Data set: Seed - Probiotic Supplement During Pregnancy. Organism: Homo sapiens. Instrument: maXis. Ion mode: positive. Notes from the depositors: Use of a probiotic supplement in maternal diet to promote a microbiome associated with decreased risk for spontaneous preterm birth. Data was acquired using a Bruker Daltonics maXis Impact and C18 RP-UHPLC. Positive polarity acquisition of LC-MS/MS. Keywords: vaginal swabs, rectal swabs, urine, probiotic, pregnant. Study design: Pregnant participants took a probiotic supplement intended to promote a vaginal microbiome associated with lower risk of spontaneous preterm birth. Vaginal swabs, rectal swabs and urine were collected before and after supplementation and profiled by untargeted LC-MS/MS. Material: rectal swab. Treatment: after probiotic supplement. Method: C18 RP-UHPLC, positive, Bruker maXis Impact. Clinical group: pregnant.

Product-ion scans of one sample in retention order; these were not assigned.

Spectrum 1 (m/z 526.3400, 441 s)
[
1) 133.087; 57
2) 149.058; 27
3) 163.074; 24
4) 319.106; 44
5) 375.173; 82
6) 387.243; 32
7) 421.305; 22
8) 431.232; 39
9) 471.370; 24
10) 509.304; 22
11) 523.336; 70
12) 523.822; 24
13) 524.342; 999
14) 526.340; 578
]

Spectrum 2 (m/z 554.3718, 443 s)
[
1) 177.111; 6
2) 203.107; 5
3) 337.244; 6
4) 497.361; 10
5) 510.288; 6
6) 511.285; 9
7) 515.312; 10
8) 551.361; 12
9) 552.292; 5
10) 552.369; 10
11) 554.371; 999
]

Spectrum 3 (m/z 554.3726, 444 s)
[
1) 551.364; 8
2) 551.859; 7
3) 552.368; 6
4) 554.372; 999
]

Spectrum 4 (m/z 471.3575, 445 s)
[
1) 133.098; 8
2) 135.114; 12
3) 171.098; 11
4) 175.147; 8
5) 183.119; 8
6) 383.331; 24
7) 399.300; 11
8) 423.325; 13
9) 425.339; 37
10) 426.341; 10
11) 453.335; 108
12) 454.338; 37
13) 469.334; 30
14) 471.364; 999
]

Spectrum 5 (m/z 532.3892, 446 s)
[
1) 87.043; 169
2) 99.078; 196
3) 115.071; 124
4) 117.088; 161
5) 175.132; 88
6) 233.168; 67
7) 319.228; 67
8) 329.242; 85
9) 473.327; 122
10) 477.332; 217
11) 495.344; 405
12) 529.368; 999
13) 530.377; 717
14) 532.383; 750
]

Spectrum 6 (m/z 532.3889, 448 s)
[
1) 108.082; 49
2) 117.090; 152
3) 157.120; 86
4) 175.130; 78
5) 177.089; 47
6) 235.130; 76
7) 329.246; 261
8) 413.269; 48
9) 415.285; 72
10) 473.319; 98
11) 477.334; 51
12) 529.370; 999
13) 530.372; 468
14) 532.383; 400
]

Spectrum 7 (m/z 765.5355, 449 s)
[
1) 365.137; 8
2) 451.265; 5
3) 762.460; 7
4) 762.549; 14
5) 763.540; 10
6) 765.535; 999
]

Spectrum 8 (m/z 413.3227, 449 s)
[
1) 67.054; 18
2) 81.068; 30
3) 95.083; 18
4) 105.068; 17
5) 107.083; 17
6) 109.099; 18
7) 133.099; 21
8) 157.100; 34
9) 159.114; 24
10) 163.148; 23
11) 247.237; 17
12) 411.301; 25
13) 411.360; 245
14) 413.322; 999
]

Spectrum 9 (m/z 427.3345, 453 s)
[
1) 121.099; 30
2) 135.079; 22
3) 135.113; 25
4) 147.117; 46
5) 173.126; 25
6) 273.221; 23
7) 339.266; 29
8) 340.277; 90
9) 341.272; 28
10) 381.314; 152
11) 382.316; 31
12) 425.325; 42
13) 425.355; 42
14) 427.337; 999
]

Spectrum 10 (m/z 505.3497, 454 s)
[
1) 101.058; 23
2) 156.075; 11
3) 199.092; 10
4) 218.081; 9
5) 337.156; 14
6) 377.190; 13
7) 501.370; 7
8) 502.379; 111
9) 502.823; 12
10) 503.332; 44
11) 503.379; 37
12) 503.831; 8
13) 505.350; 999
]

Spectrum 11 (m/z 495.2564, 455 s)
[
1) 101.058; 60
2) 109.098; 38
3) 365.194; 92
4) 383.129; 72
5) 385.145; 66
6) 439.194; 346
7) 440.193; 102
8) 441.210; 151
9) 492.332; 92
10) 493.189; 34
11) 493.330; 978
12) 495.256; 999
]

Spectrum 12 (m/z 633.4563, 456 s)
[
1) 297.020; 34
2) 319.220; 25
3) 487.349; 23
4) 630.394; 73
5) 631.421; 708
6) 631.915; 65
7) 633.454; 999
]

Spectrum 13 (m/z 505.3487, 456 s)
[
1) 91.053; 11
2) 101.058; 15
3) 133.085; 13
4) 177.162; 12
5) 199.091; 17
6) 243.116; 10
7) 337.159; 11
8) 501.374; 11
9) 502.264; 16
10) 502.379; 494
11) 503.332; 38
12) 503.381; 158
13) 503.836; 11
14) 505.349; 999
]

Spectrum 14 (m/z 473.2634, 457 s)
[
1) 159.015; 57
2) 179.066; 249
3) 207.098; 70
4) 251.045; 265
5) 259.032; 296
6) 307.107; 243
7) 315.095; 231
8) 333.108; 113
9) 343.126; 167
10) 363.170; 198
11) 389.168; 150
12) 417.199; 229
13) 471.330; 948
14) 473.263; 999
]

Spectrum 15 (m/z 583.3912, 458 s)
[
1) 277.067; 5
2) 581.291; 15
3) 581.388; 19
4) 583.391; 999
]

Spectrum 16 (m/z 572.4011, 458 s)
[
1) 117.090; 871
2) 175.131; 628
3) 261.109; 376
4) 313.195; 412
5) 331.207; 575
6) 337.105; 728
7) 365.137; 480
8) 368.351; 469
9) 369.353; 999
10) 371.237; 362
11) 389.246; 419
12) 569.397; 894
13) 569.459; 497
14) 570.389; 431
]

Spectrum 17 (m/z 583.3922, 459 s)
[
1) 580.387; 6
2) 580.878; 7
3) 581.291; 8
4) 581.354; 5
5) 581.398; 10
6) 583.393; 999
]

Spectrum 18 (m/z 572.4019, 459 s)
[
1) 117.089; 917
2) 175.130; 762
3) 233.171; 359
4) 261.108; 522
5) 313.195; 591
6) 337.103; 681
7) 368.350; 540
8) 369.354; 999
9) 389.246; 607
10) 447.295; 406
11) 505.328; 459
12) 563.372; 448
13) 569.397; 829
14) 570.403; 594
]

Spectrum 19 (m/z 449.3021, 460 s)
[
1) 135.112; 29
2) 143.068; 25
3) 145.098; 29
4) 153.053; 25
5) 187.143; 30
6) 285.182; 26
7) 447.310; 147
8) 449.302; 999
]

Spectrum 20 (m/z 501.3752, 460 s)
[
1) 95.082; 12
2) 223.018; 17
3) 498.278; 17
4) 498.359; 36
5) 499.376; 220
6) 501.374; 999
]

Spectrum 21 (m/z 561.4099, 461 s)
[
1) 79.063; 46
2) 87.043; 164
3) 99.079; 55
4) 101.094; 60
5) 117.089; 294
6) 157.119; 83
7) 175.130; 201
8) 233.171; 80
9) 309.243; 43
10) 523.340; 50
11) 558.389; 133
12) 559.377; 999
13) 559.413; 909
]

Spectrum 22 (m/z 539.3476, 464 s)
[
1) 487.319; 48
2) 516.345; 127
3) 536.284; 42
4) 537.339; 73
5) 537.384; 169
6) 539.347; 999
]

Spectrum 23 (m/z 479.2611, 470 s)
[
1) 91.050; 24
2) 367.133; 129
3) 423.199; 315
4) 424.204; 142
5) 463.314; 50
6) 476.333; 37
7) 477.329; 82
8) 479.261; 999
]

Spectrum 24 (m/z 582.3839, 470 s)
[
1) 134.981; 16
2) 152.991; 19
3) 180.987; 50
4) 198.996; 11
5) 216.987; 21
6) 234.998; 54
7) 244.981; 20
8) 262.994; 106
9) 263.996; 20
10) 283.263; 22
11) 319.056; 14
12) 337.101; 12
13) 579.350; 11
14) 582.383; 999
]

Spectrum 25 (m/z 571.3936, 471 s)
[
1) 97.061; 106
2) 115.073; 579
3) 116.076; 70
4) 117.087; 68
5) 311.182; 125
6) 337.105; 150
7) 365.196; 106
8) 369.218; 96
9) 383.203; 99
10) 387.234; 67
11) 503.316; 74
12) 568.362; 75
13) 568.400; 117
14) 569.398; 999
]

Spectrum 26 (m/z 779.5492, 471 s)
[
1) 337.105; 79
2) 720.395; 15
3) 776.468; 26
4) 776.513; 42
5) 776.562; 37
6) 776.984; 15
7) 777.439; 16
8) 777.512; 59
9) 777.933; 20
10) 779.549; 999
]

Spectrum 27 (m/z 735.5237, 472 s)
[
1) 337.104; 9
2) 365.134; 11
3) 732.523; 13
4) 733.392; 7
5) 733.504; 17
6) 735.524; 999
]

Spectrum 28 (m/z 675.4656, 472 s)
[
1) 151.108; 6
2) 337.102; 51
3) 338.102; 7
4) 349.179; 7
5) 365.133; 118
6) 366.136; 21
7) 672.433; 102
8) 672.936; 59
9) 673.325; 6
10) 673.485; 85
11) 673.938; 15
12) 675.466; 999
]

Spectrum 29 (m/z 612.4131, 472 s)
[
1) 203.011; 6
2) 269.135; 7
3) 283.265; 17
4) 284.264; 8
5) 315.089; 9
6) 317.171; 20
7) 543.229; 6
8) 609.340; 32
9) 609.417; 17
10) 609.845; 14
11) 609.911; 13
12) 610.348; 16
13) 610.439; 8
14) 612.413; 999
]

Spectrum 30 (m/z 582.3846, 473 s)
[
1) 89.060; 25
2) 95.085; 31
3) 180.984; 32
4) 216.989; 31
5) 234.998; 34
6) 244.979; 28
7) 262.992; 64
8) 532.338; 53
9) 532.841; 26
10) 533.347; 29
11) 579.323; 35
12) 579.385; 67
13) 580.374; 51
14) 582.383; 999
]

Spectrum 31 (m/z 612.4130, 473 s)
[
1) 179.065; 5
2) 259.034; 7
3) 269.136; 9
4) 283.262; 51
5) 284.265; 20
6) 315.096; 16
7) 317.174; 13
8) 609.339; 28
9) 609.403; 13
10) 610.347; 15
11) 610.401; 6
12) 612.412; 999
]

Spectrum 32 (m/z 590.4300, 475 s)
[
1) 87.043; 26
2) 108.084; 14
3) 115.074; 20
4) 117.090; 41
5) 157.120; 13
6) 175.131; 25
7) 215.133; 11
8) 411.359; 18
9) 587.413; 999
10) 588.416; 440
11) 590.422; 30
]

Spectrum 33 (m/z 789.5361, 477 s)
[
1) 337.102; 9
2) 365.136; 5
3) 477.337; 6
4) 551.320; 8
5) 786.546; 7
6) 787.437; 12
7) 787.546; 10
8) 787.937; 10
9) 789.534; 999
]

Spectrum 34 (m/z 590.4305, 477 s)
[
1) 87.042; 235
2) 99.077; 138
3) 108.084; 127
4) 115.073; 157
5) 117.088; 319
6) 157.120; 150
7) 175.130; 259
8) 313.202; 112
9) 411.361; 999
10) 412.364; 239
11) 587.324; 70
12) 587.415; 249
13) 587.890; 75
14) 588.401; 111
]

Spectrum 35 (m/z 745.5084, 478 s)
[
1) 743.412; 6
2) 743.488; 5
3) 745.508; 999
]

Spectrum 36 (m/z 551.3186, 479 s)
[
1) 395.203; 9
2) 421.180; 14
3) 449.249; 109
4) 450.255; 25
5) 451.264; 38
6) 477.244; 118
7) 478.249; 42
8) 493.248; 10
9) 495.256; 48
10) 496.259; 16
11) 519.308; 30
12) 549.307; 56
13) 549.376; 10
14) 551.319; 999
]

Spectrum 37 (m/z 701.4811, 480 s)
[
1) 419.227; 5
2) 701.481; 999
]

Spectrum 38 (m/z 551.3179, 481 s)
[
1) 81.066; 58
2) 133.085; 49
3) 449.247; 64
4) 450.252; 58
5) 451.274; 55
6) 477.240; 136
7) 493.243; 60
8) 495.256; 79
9) 507.306; 57
10) 519.315; 68
11) 549.363; 96
12) 551.318; 999
]

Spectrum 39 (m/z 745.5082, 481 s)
[
1) 337.101; 103
2) 429.290; 52
3) 742.444; 72
4) 742.509; 95
5) 742.966; 42
6) 743.423; 136
7) 743.501; 195
8) 743.918; 96
9) 743.987; 46
10) 745.504; 999
]

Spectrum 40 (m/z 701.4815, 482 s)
[
1) 365.137; 29
2) 440.369; 41
3) 625.368; 27
4) 698.408; 67
5) 698.448; 54
6) 699.385; 109
7) 699.490; 130
8) 699.896; 30
9) 701.482; 999
]

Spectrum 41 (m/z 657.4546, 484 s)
[
1) 264.268; 29
2) 337.100; 22
3) 611.404; 31
4) 611.902; 21
5) 653.936; 18
6) 654.355; 19
7) 655.360; 28
8) 655.411; 41
9) 655.458; 63
10) 657.453; 999
]

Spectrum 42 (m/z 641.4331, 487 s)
[
1) 305.154; 13
2) 325.201; 12
3) 337.103; 13
4) 638.357; 6
5) 638.416; 11
6) 638.925; 7
7) 639.426; 17
8) 641.433; 999
]

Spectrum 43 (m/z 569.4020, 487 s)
[
1) 275.163; 31
2) 291.083; 32
3) 566.415; 36
4) 567.314; 32
5) 567.362; 157
6) 567.423; 54
7) 567.871; 40
8) 569.403; 999
]

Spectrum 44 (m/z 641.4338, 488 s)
[
1) 639.431; 6
2) 641.433; 999
]

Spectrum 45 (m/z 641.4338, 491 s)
[
1) 640.423; 13
2) 640.925; 9
3) 641.433; 999
]

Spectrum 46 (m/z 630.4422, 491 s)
[
1) 115.074; 215
2) 117.089; 761
3) 175.130; 556
4) 233.174; 271
5) 255.155; 228
6) 313.196; 507
7) 331.209; 360
8) 371.241; 208
9) 389.249; 999
10) 447.291; 776
11) 505.333; 605
12) 563.377; 363
13) 621.419; 423
14) 627.442; 232
]

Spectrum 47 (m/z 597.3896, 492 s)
[
1) 115.075; 14
2) 133.082; 14
3) 142.123; 12
4) 261.128; 40
5) 485.334; 12
6) 545.858; 14
7) 574.388; 65
8) 574.880; 51
9) 575.389; 20
10) 595.347; 34
11) 595.395; 27
12) 595.430; 23
13) 597.389; 999
]

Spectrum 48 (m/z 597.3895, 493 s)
[
1) 175.148; 22
2) 261.130; 65
3) 425.347; 18
4) 496.805; 18
5) 545.368; 28
6) 568.861; 16
7) 574.384; 123
8) 574.897; 41
9) 594.390; 23
10) 595.327; 28
11) 595.404; 53
12) 597.388; 999
]

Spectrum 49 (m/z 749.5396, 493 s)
[
1) 337.105; 27
2) 338.107; 16
3) 365.139; 15
4) 437.339; 19
5) 449.329; 15
6) 568.453; 20
7) 689.398; 15
8) 746.541; 55
9) 747.513; 86
10) 749.539; 999
]

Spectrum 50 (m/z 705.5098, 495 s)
[
1) 140.067; 21
2) 158.079; 31
3) 337.105; 19
4) 365.134; 154
5) 366.138; 26
6) 524.422; 20
7) 525.434; 17
8) 540.465; 17
9) 542.440; 137
10) 543.438; 30
11) 544.455; 21
12) 702.518; 26
13) 703.466; 80
14) 705.512; 999
]

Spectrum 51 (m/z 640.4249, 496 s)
[
1) 283.264; 10
2) 305.155; 16
3) 325.197; 17
4) 337.102; 19
5) 387.236; 6
6) 423.361; 6
7) 637.397; 6
8) 637.439; 17
9) 637.504; 13
10) 638.362; 8
11) 638.427; 12
12) 638.512; 6
13) 638.923; 7
14) 640.424; 999
]

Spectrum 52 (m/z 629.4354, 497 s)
[
1) 97.062; 109
2) 115.073; 999
3) 117.089; 100
4) 173.114; 144
5) 311.180; 185
6) 329.190; 165
7) 369.222; 116
8) 387.233; 347
9) 445.275; 181
10) 447.294; 101
11) 503.316; 170
12) 561.360; 116
13) 626.414; 164
14) 627.445; 319
]

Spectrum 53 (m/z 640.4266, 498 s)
[
1) 305.153; 5
2) 317.173; 6
3) 325.196; 17
4) 326.207; 5
5) 337.103; 9
6) 590.369; 5
7) 637.426; 14
8) 637.502; 6
9) 638.417; 13
10) 640.426; 999
]

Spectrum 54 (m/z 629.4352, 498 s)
[
1) 97.063; 178
2) 99.078; 108
3) 115.073; 999
4) 311.181; 161
5) 315.095; 142
6) 329.188; 134
7) 369.221; 125
8) 387.234; 273
9) 445.276; 160
10) 503.313; 142
11) 561.365; 127
12) 619.399; 184
13) 626.405; 210
14) 627.451; 271
]

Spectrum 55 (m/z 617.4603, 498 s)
[
1) 289.944; 44
2) 331.952; 51
3) 351.959; 58
4) 393.972; 87
5) 413.974; 72
6) 415.972; 53
7) 455.984; 132
8) 457.983; 39
9) 475.992; 130
10) 477.989; 198
11) 540.005; 582
12) 558.017; 165
13) 615.438; 70
14) 617.461; 999
]

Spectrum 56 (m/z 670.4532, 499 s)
[
1) 195.099; 15
2) 365.131; 32
3) 512.430; 21
4) 640.426; 11
5) 667.382; 63
6) 667.506; 72
7) 667.880; 16
8) 668.395; 28
9) 668.466; 38
10) 668.511; 35
11) 670.453; 999
]

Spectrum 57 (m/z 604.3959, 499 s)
[
1) 101.058; 25
2) 180.988; 23
3) 239.015; 41
4) 261.111; 46
5) 262.997; 31
6) 319.064; 22
7) 333.200; 21
8) 365.135; 97
9) 601.303; 28
10) 601.456; 94
11) 601.839; 36
12) 602.399; 31
13) 604.397; 999
]

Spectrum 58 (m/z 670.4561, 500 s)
[
1) 365.137; 12
2) 667.097; 6
3) 667.388; 11
4) 667.428; 16
5) 667.464; 14
6) 667.511; 29
7) 667.893; 7
8) 668.398; 9
9) 668.521; 16
10) 670.457; 999
]

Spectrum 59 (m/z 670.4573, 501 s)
[
1) 667.080; 8
2) 667.403; 12
3) 667.513; 13
4) 667.892; 5
5) 668.516; 7
6) 670.458; 999
]

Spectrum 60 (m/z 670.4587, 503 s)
[
1) 667.408; 8
2) 667.514; 6
3) 670.459; 999
]
